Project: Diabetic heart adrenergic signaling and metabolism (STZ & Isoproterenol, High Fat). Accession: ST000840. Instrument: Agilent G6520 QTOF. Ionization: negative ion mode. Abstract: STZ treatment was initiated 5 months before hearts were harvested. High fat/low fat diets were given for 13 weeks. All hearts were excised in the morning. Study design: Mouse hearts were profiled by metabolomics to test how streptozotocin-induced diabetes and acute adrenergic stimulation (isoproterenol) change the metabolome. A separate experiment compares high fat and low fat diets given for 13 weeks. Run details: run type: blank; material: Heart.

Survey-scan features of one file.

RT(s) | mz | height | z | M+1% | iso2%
1365 | 174.956 | 1.9e3 | - | - | -
1367 | 116.961 | 1.5e3 | - | - | -
1368 | 293.890 | 1.5e3 | - | - | -
1382 | 168.982 | 8.4e3 | - | - | -
1382 | 324.937 | 6.8e3 | 1 | 14 | 12
1382 | 402.915 | 3.7e3 | 1 | 22 | 14
1382 | 150.971 | 3.0e3 | - | - | -
1383 | 78.960 | 4.3e3 | - | - | -
1383 | 150.973 | 3.0e3 | - | - | -
1383 | 194.908 | 2.7e3 | - | - | -
1383 | 228.948 | 2.6e3 | - | - | -
1383 | 156.943 | 2.6e3 | - | - | -
1383 | 116.961 | 1.4e3 | - | - | -
1384 | 246.959 | 2.8e3 | - | - | -
1384 | 335.903 | 1.7e3 | - | - | -
1385 | 480.891 | 1.5e3 | 1 | 30 | -
1388 | 156.947 | 1.7e3 | - | - | -
1397 | 116.958 | 1.6e3 | - | - | -
1402 | 337.899 | 1.8e3 | - | - | -
1425 | 194.919 | 2.2e3 | - | - | -
1430 | 116.961 | 1.8e3 | - | - | -
1433 | 426.023 | 4.3e3 | 1 | 17 | -
1433 | 352.859 | 1.3e3 | - | - | -
1434 | 274.881 | 1.5e3 | - | - | -
1436 | 136.937 | 4.1e3 | - | - | -
1438 | 338.896 | 1.4e3 | - | - | -
1443 | 345.009 | 9.2e3 | - | - | -
1444 | 338.990 | 4.2e3 | 1 | 13 | 11
1444 | 366.991 | 2.0e3 | - | - | -
1446 | 314.906 | 1.4e3 | - | - | -
1454 | 194.921 | 2.1e3 | - | - | -
1464 | 274.880 | 1.5e3 | - | - | -
1479 | 259.922 | 1.9e3 | - | - | -
1485 | 116.963 | 1.5e3 | - | - | -
1496 | 336.899 | 7.1e3 | - | - | -
1511 | 257.925 | 2.6e3 | - | - | -
1512 | 442.018 | 4.3e3 | 1 | 20 | -
1515 | 338.897 | 1.5e3 | - | - | -
1517 | 260.920 | 1.5e3 | - | - | -
1517 | 808.114 | 1.4e3 | - | - | -
